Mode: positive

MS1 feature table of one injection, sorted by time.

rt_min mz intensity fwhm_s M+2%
0.10 128.957 3.8e1 6 -
0.11 114.972 1.4e1 7 -
0.12 186.961 3.2e1 6 -
0.20 139.964 1.5e1 6 -
0.21 143.964 1.9e1 6 -
0.31 145.932 2.3e1 7 -
0.33 186.956 2.2e1 3 -
0.36 130.969 3.7e1 5 -
0.44 113.965 4.7e1 4 -
0.46 118.946 2.0e1 6 -
0.47 128.958 3.4e1 3 -
0.47 145.934 2.9e1 14 -
0.55 186.960 2.4e1 8 -
0.57 128.955 3.7e1 29 -
0.61 113.968 5.1e1 18 -
0.61 130.970 3.2e1 15 -
0.61 143.960 2.3e1 5 -
0.62 135.947 1.6e1 4 -
0.64 102.095 1.9e1 3 -
0.65 142.967 1.6e1 6 -
0.67 118.943 1.8e1 4 -
0.67 139.966 1.4e1 4 -
0.68 146.167 5.8e1 5 -
0.70 755.863 7.4e1 3 -
0.70 105.007 4.3e1 3 -
0.70 569.865 3.1e1 4 -
0.70 727.864 2.9e1 3 -
0.71 700.818 7.1e1 3 -
0.71 451.910 7.1e1 4 -
0.71 528.890 6.6e1 4 -
0.71 110.266 6.6e1 3 -
0.71 100.027 6.0e1 5 -
0.71 868.851 5.6e1 4 -
0.71 123.043 5.1e1 2 -
0.71 871.847 4.6e1 3 -
0.71 867.860 3.7e1 3 -
0.71 1099.793 2.3e1 3 -
0.71 843.848 2.1e1 3 -
0.71 655.861 1.6e1 4 -
0.71 328.904 1.6e1 4 -
0.72 614.884 7.5e1 3 -
0.72 556.872 6.8e1 3 -
0.72 497.909 6.5e1 4 -
0.72 444.834 6.1e1 4 -
0.72 215.920 6.1e1 4 -
0.72 170.070 5.5e1 4 -
0.72 582.901 5.4e1 4 -
0.72 756.853 5.1e1 4 -
0.72 645.867 5.1e1 3 -
0.72 726.871 5.0e1 4 -
0.72 244.020 4.9e1 3 -
0.72 133.000 4.9e1 4 -
0.72 443.887 4.6e1 3 -
0.72 678.847 4.2e1 3 -
0.72 680.827 3.9e1 4 -
0.72 301.905 3.5e1 3 -
0.72 500.912 3.4e1 4 -
0.72 149.958 3.4e1 3 -
0.72 127.030 3.3e1 3 -
0.72 224.908 3.2e1 3 -
0.72 110.310 2.8e1 3 -
0.72 927.827 2.8e1 3 -
0.72 338.925 2.7e1 3 -
0.72 470.912 2.3e1 4 -
0.72 151.950 1.7e1 4 -
0.72 485.862 1.6e1 4 -
0.73 112.972 7.4e1 3 -
0.73 214.920 6.8e1 4 -
0.73 255.948 6.5e1 3 -
0.73 702.812 4.8e1 3 -
0.73 130.021 3.8e1 5 -
0.73 585.887 3.7e1 4 -
0.73 417.873 2.8e1 4 -
0.73 131.043 2.8e1 5 -
0.73 586.883 2.5e1 3 -
0.74 327.903 3.2e1 4 -
0.74 113.015 2.6e1 3 -
0.74 227.989 2.4e1 3 -
0.74 356.932 1.8e1 4 -
0.84 336.952 4.6e1 3 -
0.85 120.067 7.1e1 4 -
0.85 298.994 5.8e1 5 -
0.86 177.068 5.9e1 4 -
0.86 252.977 5.7e1 4 -
0.87 668.780 1.8e1 3 -
0.88 203.055 6.3e1 4 -
0.92 1189.449 4.1e1 3 -
0.92 115.041 3.7e1 4 -
0.93 112.053 6.6e1 2 -
0.93 146.094 5.8e1 2 -
0.93 820.273 5.8e1 2 -
0.93 618.241 4.8e1 3 -
0.93 157.015 2.7e1 3 -
0.94 514.135 7.7e1 3 -
0.94 322.094 5.5e1 3 -
0.94 867.802 3.6e1 3 -
0.94 225.021 3.3e1 5 -
0.95 673.181 6.4e1 2 -
0.95 381.638 4.9e1 3 -
0.95 354.115 4.3e1 6 -
0.95 184.079 3.5e1 4 -
0.95 576.107 3.5e1 4 -
0.96 837.142 5.7e1 5 -
0.96 451.058 5.2e1 4 -
0.96 1202.254 3.7e1 3 -
0.96 805.189 5.8e1 4 -
0.96 776.121 3.6e1 3 -
0.96 396.038 3.3e1 4 -
0.97 265.017 7.4e1 8 -
0.97 143.037 2.7e1 8 -
0.98 455.113 7.0e1 6 -
0.98 169.017 6.0e1 4 -
0.98 282.953 2.9e1 4 -
0.98 1337.206 2.4e1 5 -
0.98 661.021 2.3e1 3 -
0.99 995.067 4.3e1 6 -
0.99 416.887 3.9e1 3 -
0.99 758.992 3.3e1 5 -
0.99 1101.114 3.1e1 3 -
0.99 652.944 3.0e1 6 -
1.00 652.951 4.4e1 6 -
1.01 501.040 3.6e1 5 -
1.01 210.941 2.9e1 4 -
1.01 843.147 2.9e1 6 -
1.02 897.090 3.8e1 7 -
1.02 212.852 3.0e1 4 -
1.02 861.136 2.6e1 4 -
1.02 305.138 2.6e1 3 -
1.03 174.898 4.4e1 3 -
1.03 476.161 3.7e1 6 -
1.03 874.087 2.1e1 7 -
1.03 592.004 1.6e1 3 -
1.03 593.004 1.5e1 4 -
1.04 165.058 2.7e1 2 -
1.04 836.139 2.2e1 4 -
1.04 783.229 1.7e1 4 -
1.05 219.028 2.9e1 5 -
1.05 799.137 1.6e1 4 -
1.05 385.087 1.5e1 3 -
1.06 490.187 4.9e1 4 -
1.06 561.057 3.1e1 5 -
1.06 335.073 2.4e1 7 -
1.06 105.110 1.9e1 4 -
1.06 591.998 1.5e1 8 -
1.06 432.179 1.4e1 5 -
1.07 396.038 3.7e1 6 -
1.07 489.188 1.6e1 6 -
1.08 501.042 2.6e1 7 -
1.09 495.032 4.2e1 11 -
1.09 157.013 3.0e1 10 -
1.10 348.071 1.8e1 8 -
1.10 131.052 1.4e1 3 -
1.11 230.999 3.2e1 4 -
1.12 174.894 2.7e1 4 -
1.12 499.132 2.0e1 5 -
1.12 141.963 1.9e1 5 -
1.12 205.954 1.7e1 4 -
1.13 499.120 1.7e1 5 -
1.14 264.027 3.4e1 6 -
1.14 324.023 1.4e1 4 -
1.15 123.048 3.7e1 12 -
1.15 113.963 1.6e1 8 -
1.16 163.065 1.4e1 4 -
1.17 205.957 1.5e1 5 -
1.18 230.996 4.7e1 7 -
1.18 157.017 3.3e1 7 -
1.18 489.202 1.8e1 7 -
1.19 230.991 4.4e1 4 -
1.19 215.022 2.1e1 9 -
1.19 859.129 1.6e1 4 -
1.19 169.015 1.4e1 4 -
1.20 113.971 1.6e1 5 -
1.21 543.141 5.6e1 5 -
1.21 147.079 4.3e1 11 -
1.23 363.004 4.7e1 5 -
1.23 589.079 1.9e1 6 -
1.24 139.009 2.3e1 5 -
1.25 139.004 2.5e1 10 -
1.26 476.164 1.9e1 7 -
1.27 247.051 3.6e1 3 -
1.27 261.046 3.3e1 4 -
1.29 396.044 4.2e1 8 -
1.29 495.025 3.5e1 7 -
1.29 275.994 3.5e1 4 -
1.30 514.141 7.2e1 4 -
1.30 277.108 5.6e1 5 -
1.30 169.012 1.5e1 6 -
1.31 338.104 1.7e1 4 -
1.32 152.059 7.6e1 4 -
1.32 189.039 3.2e1 3 -
1.32 115.039 3.0e1 13 -
1.32 244.094 2.1e1 3 -
1.33 148.066 5.2e1 4 -
1.33 112.055 3.7e1 3 -
1.33 130.086 2.2e1 3 -
1.33 440.030 1.8e1 5 -
1.33 173.093 1.5e1 3 -
1.33 102.094 1.4e1 9 -
1.34 124.040 3.8e1 3 -
1.34 242.565 1.7e1 3 -
1.34 230.998 2.4e1 5 -
1.35 157.015 3.6e1 13 -
1.36 127.042 2.7e1 7 -
1.37 382.087 5.2e1 4 -
1.37 393.979 1.4e1 6 -
1.40 165.060 6.8e1 8 -
1.40 134.041 2.2e1 7 -
1.40 158.968 1.6e1 5 -
1.41 104.057 4.1e1 5 -
1.42 314.971 1.7e1 5 -
1.43 175.037 1.4e1 4 -
1.44 104.055 5.5e1 5 -
1.44 308.095 2.1e1 6 -
1.45 231.001 2.2e1 4 -
1.47 113.966 1.9e1 10 -
1.47 407.998 1.5e1 4 -
1.48 125.027 6.4e1 6 -
1.48 664.126 2.0e1 4 -
1.48 147.081 1.9e1 5 -
1.49 462.989 7.6e1 3 -
1.49 141.022 7.6e1 4 -
1.49 244.000 3.7e1 3 -
1.49 123.009 3.5e1 2 -
1.49 170.020 2.9e1 3 -
1.49 189.046 2.7e1 4 -
1.49 102.096 1.6e1 4 -
1.50 222.065 7.4e1 5 -
1.50 143.037 7.3e1 6 -
1.50 247.133 4.2e1 2 -
1.50 244.992 3.6e1 3 -
1.51 148.062 5.4e1 12 -
1.51 189.123 3.7e1 4 -
1.51 407.041 2.8e1 4 -
1.51 111.010 6.9e1 5 -
1.51 215.021 4.7e1 5 -
1.51 175.030 3.8e1 4 -
1.51 589.070 2.2e1 7 -
1.52 157.015 6.4e1 4 -
1.52 406.158 3.6e1 5 -
1.52 175.025 3.6e1 5 -
1.52 409.025 3.1e1 6 -
1.52 287.980 2.4e1 3 -
1.52 201.963 2.1e1 8 -
1.53 147.031 4.2e1 5 -
1.53 391.993 2.1e1 5 -
1.53 116.072 1.4e1 3 -
1.54 229.156 7.2e1 5 -
1.54 187.111 3.3e1 5 -
1.54 263.964 2.8e1 4 -
1.54 175.114 1.8e1 3 -
1.54 150.063 1.7e1 4 -
1.56 263.018 2.4e1 4 -
1.57 115.037 1.6e1 4 -
1.58 188.098 1.9e1 6 -
1.58 102.093 1.5e1 6 -
1.59 346.130 2.4e1 4 -
1.59 153.043 1.7e1 3 -
1.61 166.070 4.9e1 4 -
1.61 277.041 3.4e1 6 -
1.62 228.973 2.6e1 6 -
1.63 256.135 4.3e1 4 -
1.63 189.044 1.4e1 7 -
1.65 104.110 3.1e1 9 -
1.65 127.039 2.0e1 11 -
1.65 111.028 1.4e1 5 -
1.67 158.962 3.4e1 11 -
1.67 113.965 2.3e1 3 -
1.67 139.011 1.9e1 7 -
1.69 102.094 1.5e1 3 -
1.72 113.969 3.1e1 7 -
1.73 104.106 2.0e1 4 -
1.73 124.052 2.9e1 7 -
1.74 348.082 1.9e1 3 -
1.76 141.961 4.6e1 15 -
1.78 121.068 3.3e1 9 -
1.81 313.570 3.0e1 5 -
1.81 556.151 2.8e1 5 -
1.81 331.063 2.7e1 5 -
1.81 516.134 2.0e1 2 -
1.81 594.182 1.4e1 5 -
1.81 364.069 1.4e1 6 -
1.82 385.084 5.5e1 4 -
1.82 158.966 3.6e1 9 -
1.82 360.148 1.5e1 5 -
1.82 153.079 1.4e1 3 -
1.84 130.972 2.0e1 7 -
1.84 169.015 3.3e1 4 -
1.85 102.094 2.2e1 3 -
1.86 524.209 4.1e1 4 -
1.87 166.062 6.6e1 12 -
1.87 289.976 6.3e1 4 -
1.87 275.018 4.9e1 4 -
1.87 119.049 4.1e1 5 -
1.87 524.198 3.9e1 4 -
1.87 277.035 2.7e1 2 -
1.88 538.137 6.1e1 3 -
1.88 381.085 3.3e1 3 -
1.88 137.084 2.4e1 4 -
1.88 357.080 2.4e1 4 -
1.88 131.051 1.5e1 4 -
1.89 298.564 5.5e1 3 -
1.89 275.574 2.6e1 4 -
1.89 221.096 3.0e1 3 -
1.89 189.960 2.7e1 6 -
1.89 213.128 2.6e1 5 -
1.91 159.032 3.8e1 7 -
1.92 233.156 4.3e1 3 -
1.92 142.051 2.8e1 6 -
1.92 232.136 1.8e1 4 -
1.93 170.046 6.4e1 5 -
1.95 133.107 5.3e1 4 -
1.95 116.076 1.7e1 6 -
1.95 128.953 1.4e1 6 -
1.95 462.266 7.6e1 3 -
1.97 241.162 7.0e1 4 -
1.98 247.132 4.1e1 4 -
1.99 141.962 4.4e1 7 -
1.99 130.966 2.6e1 3 -
1.99 237.092 1.5e1 4 -
2.00 219.138 5.8e1 4 -
2.00 311.129 2.5e1 3 -
2.00 158.966 3.8e1 10 -
2.01 260.204 2.0e1 3 -
2.02 780.320 6.3e1 4 -
2.02 233.154 5.6e1 4 -
2.02 128.955 1.9e1 4 -
2.03 116.073 6.3e1 4 -
2.03 102.094 1.8e1 3 -
2.04 288.215 3.8e1 4 -
2.05 474.220 2.6e1 3 -
2.05 276.157 1.8e1 3 -
2.05 284.102 7.1e1 4 -
2.05 186.079 2.3e1 4 -
2.07 253.122 1.5e1 3 -
2.09 326.191 2.4e1 2 -
2.11 241.156 4.9e1 8 -
2.11 246.151 3.7e1 2 -
2.11 184.063 3.5e1 4 -
2.11 317.182 2.4e1 5 -
2.12 288.208 2.0e1 5 -
2.13 251.112 2.6e1 3 -
2.13 306.046 1.7e1 4 -
2.16 378.733 1.4e1 2 -
2.16 141.961 5.3e1 18 -
2.16 203.143 4.1e1 3 -
2.18 128.956 2.7e1 5 -
2.18 366.131 1.6e1 4 -
2.20 568.137 4.3e1 6 -
2.20 145.052 1.6e1 10 -
2.20 208.066 1.5e1 5 -
2.21 113.967 5.7e1 20 -
2.21 155.003 1.5e1 3 -
2.22 130.969 4.2e1 9 -
2.22 304.153 2.0e1 4 -
2.22 114.971 1.4e1 11 -
2.22 307.081 1.9e1 10 -
2.24 269.117 4.7e1 3 -
2.24 102.093 1.9e1 14 -
2.25 201.127 1.8e1 3 -
2.26 306.164 1.9e1 4 -
2.27 151.098 3.2e1 2 -
2.27 358.214 3.0e1 4 -
2.27 296.127 7.1e1 3 -
2.28 166.086 1.7e1 8 -
2.29 186.958 1.8e1 4 -
2.30 538.132 7.0e1 3 -
2.30 347.207 2.6e1 4 -
2.30 141.056 2.0e1 7 -
2.30 109.028 1.8e1 4 -
2.32 189.126 7.3e1 3 -
2.32 388.225 4.8e1 4 -
2.33 286.144 4.6e1 6 -
2.36 179.050 3.7e1 3 -
2.36 102.091 2.5e1 4 -
2.38 318.172 3.5e1 4 -
2.39 179.053 4.9e1 8 -
2.39 215.142 4.5e1 12 -
2.39 155.003 1.5e1 3 -
2.42 321.098 6.3e1 3 -
2.42 305.130 5.2e1 4 -
2.42 535.135 2.9e1 4 -
2.42 162.022 2.1e1 4 -
2.44 169.051 6.3e1 4 -
2.44 130.970 3.6e1 17 -
2.44 187.065 3.5e1 5 -
2.44 375.201 2.5e1 4 -
2.46 368.142 1.4e1 3 -
2.48 417.238 2.8e1 2 -
2.48 114.973 1.7e1 4 -
2.49 286.177 5.2e1 6 -
2.49 452.178 3.4e1 10 -
2.49 116.074 3.9e1 4 -
2.51 189.959 1.6e1 3 -
2.55 149.063 6.5e1 4 -
2.55 107.052 3.3e1 4 -
2.55 103.058 4.7e1 4 -
2.56 745.386 6.2e1 5 -
2.56 338.112 5.4e1 5 -
2.59 348.184 2.8e1 4 -
2.59 102.097 1.8e1 3 -
